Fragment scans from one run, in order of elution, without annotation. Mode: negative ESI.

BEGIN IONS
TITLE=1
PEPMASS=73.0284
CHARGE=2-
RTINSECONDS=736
58.938 1
67.600 1
70.562 1
70.697 1
73.028 100
76.734 1
86.367 1
END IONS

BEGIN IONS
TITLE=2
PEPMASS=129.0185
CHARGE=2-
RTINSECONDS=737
58.933 2
77.308 2
77.941 2
85.028 100
88.088 2
88.168 2
101.023 41
129.018 65
138.562 2
END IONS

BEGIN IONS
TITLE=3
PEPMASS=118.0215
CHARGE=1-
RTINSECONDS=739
73.028 36
74.032 100
100.011 14
118.022 44
END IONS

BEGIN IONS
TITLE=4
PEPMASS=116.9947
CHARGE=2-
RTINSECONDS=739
73.029 100
99.008 10
END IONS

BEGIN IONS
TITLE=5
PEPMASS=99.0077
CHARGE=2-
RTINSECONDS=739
55.018 25
66.151 4
70.699 5
71.012 9
73.226 4
76.180 5
76.270 5
77.780 4
77.949 5
79.659 4
86.368 5
91.457 5
91.547 4
99.008 100
END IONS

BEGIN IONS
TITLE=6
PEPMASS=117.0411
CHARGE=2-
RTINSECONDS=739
73.028 100
99.008 10
END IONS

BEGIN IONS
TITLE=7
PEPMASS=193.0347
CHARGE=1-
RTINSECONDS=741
57.033 3
58.940 2
59.013 94
71.013 80
72.992 100
73.028 17
73.931 3
75.008 24
76.874 3
76.921 4
76.926 3
76.951 3
84.011 4
84.016 4
84.029 3
84.062 3
84.097 3
85.028 43
87.007 11
89.023 45
95.012 11
99.007 4
101.024 35
103.003 42
105.018 56
107.884 4
113.023 94
118.922 2
121.028 4
131.035 20
133.013 20
149.023 10
172.017 2
175.024 17
193.035 95
END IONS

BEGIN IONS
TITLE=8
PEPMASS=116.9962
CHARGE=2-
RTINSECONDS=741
73.028 100
99.008 11
END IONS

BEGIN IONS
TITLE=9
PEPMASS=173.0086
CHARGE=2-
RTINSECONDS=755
67.017 3
72.992 3
85.029 12
111.008 100
154.998 24
173.009 23
END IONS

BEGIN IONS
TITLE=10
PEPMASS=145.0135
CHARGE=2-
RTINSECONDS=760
54.129 8
58.937 7
59.903 8
64.418 9
64.816 7
76.257 8
76.311 8
77.947 12
79.670 8
79.721 10
83.402 9
87.279 8
95.985 8
96.232 8
101.024 100
133.529 10
134.374 8
138.572 13
145.013 8
155.746 10
END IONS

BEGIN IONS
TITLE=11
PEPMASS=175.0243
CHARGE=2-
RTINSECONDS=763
57.033 18
69.033 12
70.702 3
72.992 7
77.095 3
80.469 2
85.029 100
87.044 7
101.023 3
112.984 3
113.023 32
129.019 41
131.034 62
133.366 3
155.568 3
157.014 82
175.024 47
END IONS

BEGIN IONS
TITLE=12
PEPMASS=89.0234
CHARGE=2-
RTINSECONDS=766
56.236 1
56.695 1
59.013 4
70.696 1
71.013 4
73.280 2
73.388 1
76.491 1
79.861 1
89.023 100
96.425 1
100.943 1
101.037 1
107.879 2
107.887 1
END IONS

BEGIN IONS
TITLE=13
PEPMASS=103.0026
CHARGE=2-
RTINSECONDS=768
59.013 100
103.003 7
END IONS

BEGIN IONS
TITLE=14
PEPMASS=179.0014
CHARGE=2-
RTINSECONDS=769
59.013 4
71.012 3
87.008 19
90.985 100
135.011 13
179.002 22
END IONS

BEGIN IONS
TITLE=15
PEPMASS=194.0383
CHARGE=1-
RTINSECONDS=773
58.941 5
59.013 82
60.016 37
64.086 4
71.013 51
72.016 36
72.992 89
73.028 17
73.995 39
74.032 7
77.009 4
85.028 18
86.032 36
89.023 29
90.026 25
96.015 6
101.023 19
102.026 26
103.002 14
104.005 19
113.023 27
114.027 100
130.021 4
132.037 16
134.016 19
149.967 4
162.076 5
176.029 6
194.039 65
END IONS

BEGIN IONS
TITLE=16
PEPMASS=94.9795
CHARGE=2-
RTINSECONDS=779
76.969 100
94.980 41
END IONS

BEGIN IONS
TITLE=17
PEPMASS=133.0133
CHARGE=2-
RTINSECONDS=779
58.939 2
71.013 50
72.992 10
79.505 3
89.023 4
96.233 2
107.883 3
115.003 100
121.794 2
133.013 55
END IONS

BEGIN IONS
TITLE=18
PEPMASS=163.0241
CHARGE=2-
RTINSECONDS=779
55.018 2
72.992 4
99.008 16
101.023 6
117.018 10
145.014 100
163.024 31
END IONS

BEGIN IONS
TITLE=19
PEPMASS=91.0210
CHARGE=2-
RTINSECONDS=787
59.013 4
59.966 13
74.990 100
75.961 4
91.021 17
93.000 67
END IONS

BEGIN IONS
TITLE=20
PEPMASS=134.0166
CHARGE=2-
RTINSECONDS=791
51.120 3
54.132 3
56.756 3
58.943 4
64.422 3
71.013 13
72.016 33
72.992 5
73.606 3
73.693 3
73.995 4
75.485 2
76.807 4
76.841 4
76.914 3
76.923 3
77.005 3
77.012 4
77.844 3
77.951 3
80.357 4
83.941 3
84.079 4
84.085 4
84.120 3
84.126 3
88.101 3
90.027 6
91.502 3
92.283 4
96.236 4
101.599 3
107.888 3
115.002 3
116.006 100
134.017 54
END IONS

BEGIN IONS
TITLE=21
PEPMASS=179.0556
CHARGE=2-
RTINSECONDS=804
59.013 8
69.033 1
70.692 1
71.013 10
73.028 3
76.845 1
76.952 1
77.138 1
77.938 1
80.448 1
85.029 6
86.357 1
87.008 39
88.105 1
97.028 3
99.008 10
101.023 5
113.023 1
117.018 7
125.024 4
133.306 1
141.019 3
155.496 1
159.029 5
159.058 1
161.045 45
177.039 1
179.056 100
183.720 1
END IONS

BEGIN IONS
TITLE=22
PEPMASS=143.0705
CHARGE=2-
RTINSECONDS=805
54.130 1
58.937 1
62.881 1
64.415 1
73.616 1
76.796 1
77.261 1
77.847 1
80.278 1
84.205 1
86.366 1
97.065 4
107.882 1
125.060 4
133.256 1
143.071 100
150.314 1
155.436 2
END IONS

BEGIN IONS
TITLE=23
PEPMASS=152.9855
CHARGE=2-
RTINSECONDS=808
71.013 12
79.956 3
80.964 100
134.975 2
152.986 78
END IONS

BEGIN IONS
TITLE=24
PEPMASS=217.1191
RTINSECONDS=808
57.033 1
67.811 1
70.943 1
73.703 1
73.722 1
76.941 1
76.945 1
76.961 1
77.006 1
80.397 1
80.500 1
84.114 2
84.165 1
85.028 4
88.039 4
88.071 1
92.320 1
107.065 1
113.023 19
121.780 1
125.023 1
125.542 1
127.003 4
128.071 2
139.003 4
145.098 37
148.705 1
155.389 3
156.102 5
157.014 21
159.060 1
171.114 2
183.589 2
199.025 1
199.109 5
217.119 100
END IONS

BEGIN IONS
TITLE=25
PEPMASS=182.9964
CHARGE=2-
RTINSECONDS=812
70.693 1
76.978 1
79.956 6
80.964 56
101.023 18
120.995 1
155.353 1
164.986 3
182.997 100
END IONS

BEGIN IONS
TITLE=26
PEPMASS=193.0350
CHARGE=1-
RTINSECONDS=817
55.018 2
57.033 4
59.013 89
71.013 66
72.992 100
73.028 21
75.007 3
85.028 43
87.008 3
89.023 33
95.013 8
99.008 4
101.023 33
103.003 26
113.023 90
129.019 3
131.034 23
133.013 15
157.014 6
175.024 6
193.035 49
END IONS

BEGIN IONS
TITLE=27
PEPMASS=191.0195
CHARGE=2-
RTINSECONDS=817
57.033 8
59.013 12
70.691 2
70.695 2
72.992 7
76.917 2
76.976 2
85.029 11
87.008 13
103.003 48
107.875 2
111.008 14
117.018 3
129.019 100
155.393 2
173.009 5
183.593 2
191.019 14
END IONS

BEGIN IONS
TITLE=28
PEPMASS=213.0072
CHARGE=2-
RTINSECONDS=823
79.956 37
80.964 7
96.959 2
97.028 2
115.039 4
120.995 3
131.034 1
132.996 2
151.006 2
164.986 3
194.997 29
213.007 100
END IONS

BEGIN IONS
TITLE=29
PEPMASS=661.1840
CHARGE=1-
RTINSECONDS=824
51.895 1
55.018 1
57.033 3
59.013 5
69.034 1
71.013 13
73.029 5
77.941 1
83.013 1
85.028 17
87.008 11
89.023 1
95.013 5
97.028 3
101.023 5
103.039 1
107.879 1
113.023 31
129.018 1
133.157 1
143.034 1
157.014 9
161.045 5
173.045 4
175.024 18
217.035 3
221.067 1
319.066 2
337.078 1
499.133 11
541.147 3
583.157 9
601.161 2
661.185 100
END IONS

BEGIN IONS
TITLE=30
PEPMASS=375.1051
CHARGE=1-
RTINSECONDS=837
87.008 10
102.055 7
107.872 1
112.039 8
113.035 1
114.055 2
128.034 19
140.035 11
146.045 5
158.045 6
184.061 5
243.098 3
269.114 5
287.089 66
300.374 4
313.106 7
339.086 3
357.096 10
375.105 100
END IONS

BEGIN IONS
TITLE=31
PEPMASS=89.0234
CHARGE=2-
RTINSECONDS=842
58.936 1
59.013 2
64.443 1
66.571 1
69.487 1
70.696 1
71.013 4
73.094 1
76.238 1
77.943 1
83.340 1
86.363 1
87.008 1
87.212 1
89.023 100
96.226 2
107.879 1
END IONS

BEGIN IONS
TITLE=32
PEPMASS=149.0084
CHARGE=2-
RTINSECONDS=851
56.360 2
59.013 17
64.416 3
70.696 3
72.992 32
73.467 2
73.485 2
74.347 2
76.352 3
76.665 3
76.842 3
76.848 3
77.941 4
83.837 3
83.973 3
86.360 4
87.008 57
103.002 9
105.019 3
106.732 3
107.873 3
125.486 3
149.009 100
155.325 4
165.437 2
END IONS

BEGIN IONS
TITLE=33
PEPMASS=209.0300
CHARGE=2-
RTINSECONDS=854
57.033 7
59.013 10
71.013 22
72.992 6
84.021 2
85.029 100
89.023 4
103.002 2
129.018 6
133.014 14
147.029 7
191.020 34
209.030 95
END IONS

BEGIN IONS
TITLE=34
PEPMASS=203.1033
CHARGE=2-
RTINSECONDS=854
70.444 1
70.525 1
73.593 1
74.023 4
76.779 1
76.785 1
76.830 1
80.236 1
83.741 1
83.828 1
86.353 1
87.765 1
95.049 1
96.532 1
101.002 1
107.492 1
107.866 1
113.024 3
115.075 1
121.770 1
125.023 1
128.071 3
130.086 3
133.143 1
141.055 12
141.103 1
142.087 5
145.097 4
155.294 1
159.046 1
159.113 30
171.693 1
185.045 22
185.093 19
203.104 100
220.082 1
END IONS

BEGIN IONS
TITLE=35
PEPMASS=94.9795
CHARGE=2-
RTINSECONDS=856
76.969 100
94.980 44
END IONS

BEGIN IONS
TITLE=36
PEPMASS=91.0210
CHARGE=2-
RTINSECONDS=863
59.013 4
59.966 11
74.990 100
75.961 5
91.021 15
93.000 64
END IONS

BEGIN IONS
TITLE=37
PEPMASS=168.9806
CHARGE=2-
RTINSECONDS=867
55.698 1
64.408 1
70.582 1
71.013 37
73.516 1
73.614 1
76.769 1
76.851 2
76.917 1
80.305 1
80.964 22
83.926 1
83.932 1
87.008 1
92.086 1
96.217 1
96.959 9
107.866 2
133.282 1
133.293 1
150.970 45
155.461 2
166.505 1
168.981 100
END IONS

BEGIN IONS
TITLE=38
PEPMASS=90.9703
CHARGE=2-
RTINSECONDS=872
59.013 4
59.966 11
74.990 100
75.961 6
90.970 12
93.000 65
END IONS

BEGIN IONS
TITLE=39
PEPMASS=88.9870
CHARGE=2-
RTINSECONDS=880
58.000 7
60.992 100
64.410 7
71.013 8
73.104 5
79.743 6
87.007 8
88.987 69
96.218 6
END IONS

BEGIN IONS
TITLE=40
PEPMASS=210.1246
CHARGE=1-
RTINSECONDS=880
58.933 1
70.034 1
70.054 1
73.047 1
83.074 1
95.988 1
113.071 1
123.055 1
125.034 1
141.066 2
152.058 1
153.066 1
167.045 3
180.184 1
182.092 1
208.109 3
210.125 100
END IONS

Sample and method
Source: Homo sapiens
Mass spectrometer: Thermo Q Exactive HF hybrid Orbitrap
This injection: material: feces; clinical group: peanut allergic; time: infancy; chromatography: HILIC; SeQuant ZIC-pHILIC (150 x 2.1 mm,5um); allergic infant: Allergic infant
Dataset: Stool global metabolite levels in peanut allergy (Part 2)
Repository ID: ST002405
